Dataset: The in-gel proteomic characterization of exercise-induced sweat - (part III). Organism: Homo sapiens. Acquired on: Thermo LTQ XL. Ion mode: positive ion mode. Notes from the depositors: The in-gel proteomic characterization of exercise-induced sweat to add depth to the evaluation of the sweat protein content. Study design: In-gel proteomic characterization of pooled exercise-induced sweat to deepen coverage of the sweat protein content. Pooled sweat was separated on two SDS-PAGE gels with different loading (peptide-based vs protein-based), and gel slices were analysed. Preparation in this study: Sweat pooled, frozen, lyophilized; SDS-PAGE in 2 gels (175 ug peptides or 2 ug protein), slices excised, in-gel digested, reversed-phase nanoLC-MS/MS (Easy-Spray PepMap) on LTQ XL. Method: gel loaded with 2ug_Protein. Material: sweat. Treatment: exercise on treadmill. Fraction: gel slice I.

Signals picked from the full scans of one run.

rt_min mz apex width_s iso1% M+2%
22.53 907.033 4.8e4 160 - -
22.53 1106.457 4.8e4 33 - -
22.53 1903.727 4.1e4 89 - -
22.53 1690.225 4.0e4 70 - -
22.53 1715.674 3.6e4 104 - -
22.53 473.088 3.2e4 117 - -
22.53 1727.254 3.1e4 85 - -
22.53 1505.656 2.6e4 47 100 -
22.64 908.027 5.7e4 200 - -
22.64 1496.663 4.1e4 70 - -
22.64 1266.153 2.9e4 145 - -
22.74 1707.179 5.6e4 160 - -
22.74 1901.749 5.2e4 109 - -
22.87 1692.718 5.5e4 114 - -
22.87 1902.246 5.3e4 108 83 -
22.87 1482.696 4.6e4 100 - -
22.87 421.020 4.4e4 129 - -
22.87 1073.106 4.0e4 94 - -
22.87 1912.207 3.9e4 47 - -
22.87 1285.641 2.4e4 107 - -
22.87 1073.604 1.9e4 78 - -
22.99 1492.649 6.2e4 101 - -
22.99 406.027 4.8e4 195 - -
22.99 1490.145 4.8e4 100 - -
22.99 1289.616 4.6e4 175 - -
22.99 1904.721 3.9e4 101 118 -
22.99 1273.640 3.9e4 137 147 -
22.99 1479.698 3.8e4 96 109 -
22.99 1711.165 3.7e4 76 - -
22.99 1752.242 3.5e4 189 - -
22.99 1725.739 3.4e4 59 - -
22.99 1486.163 3.3e4 116 - -
22.99 943.053 3.2e4 195 - -
22.99 1920.685 3.1e4 50 - -
22.99 1716.671 3.0e4 99 - -
22.99 1078.090 2.3e4 66 - -
23.12 1339.083 5.1e4 221 - -
23.12 1498.643 4.0e4 160 159 -
23.12 421.012 3.8e4 99 - -
23.12 1027.475 3.5e4 54 - -
23.12 1925.189 2.8e4 37 - -
23.24 1691.223 6.1e4 99 138 -
23.24 1695.188 5.7e4 119 72 -
23.24 1693.701 5.6e4 115 113 84
23.24 1500.641 5.4e4 130 - -
23.24 1505.144 3.4e4 93 - -
23.24 1714.667 3.4e4 92 148 -
23.24 1515.716 3.3e4 53 - -
23.24 642.067 3.1e4 137 - -
23.36 1901.249 4.7e4 109 - -
23.36 1708.170 4.6e4 145 - -
23.36 1908.761 4.2e4 72 182 -
23.36 1906.214 4.0e4 59 - -
23.36 1706.679 4.0e4 145 80 -
23.36 1689.724 3.8e4 100 - -
23.36 1920.188 3.3e4 82 - -
23.36 1717.166 3.0e4 87 - -
23.36 1063.616 2.6e4 70 - -
23.36 1726.254 2.2e4 53 275 -
23.36 630.075 2.1e4 136 - -
23.49 652.053 5.6e4 62 - -
23.49 743.335 5.4e4 34 - -
23.49 1283.637 4.9e4 145 - -
23.49 1273.139 4.6e4 83 - -
23.49 1072.605 4.3e4 145 - -
23.49 643.065 2.7e4 66 - -
23.49 1497.642 2.3e4 57 - -
23.62 1316.070 6.0e4 182 62 -
23.62 1702.679 5.9e4 138 125 -
23.62 1483.664 5.4e4 138 - -
23.62 1709.664 5.1e4 138 77 -
23.62 921.018 4.5e4 110 - -
23.62 1290.115 4.2e4 160 - -
23.62 846.627 3.5e4 30 133 -
23.62 1919.684 3.4e4 82 - -
23.62 862.579 3.3e4 138 - -
23.62 886.028 3.2e4 188 - -
23.62 1501.143 3.2e4 46 - -
23.62 1925.699 2.6e4 82 - -
23.73 1693.206 4.8e4 152 162 -
23.73 1326.083 4.6e4 188 - -
23.73 538.082 4.5e4 123 - -
23.73 1359.088 3.2e4 83 - -
23.73 1414.107 2.9e4 60 - -
23.73 509.946 2.9e4 127 - -
23.73 704.110 2.8e4 83 - -
23.73 523.125 2.7e4 123 - -
23.73 934.999 2.5e4 213 - -
23.73 703.135 2.2e4 69 - -
23.81 1471.883 5.8e4 31 111 -
23.81 1684.407 5.6e4 23 - -
23.81 1264.560 4.9e4 24 - -
23.81 881.060 4.7e4 83 - -
23.81 726.093 4.1e4 118 130 -
23.81 944.047 3.9e4 214 - -
23.81 371.228 3.8e4 53 - -
23.89 929.995 5.1e4 245 - -
23.89 1309.121 4.5e4 187 - -
23.89 353.217 4.1e4 39 - -
23.89 1079.092 3.8e4 130 102 -
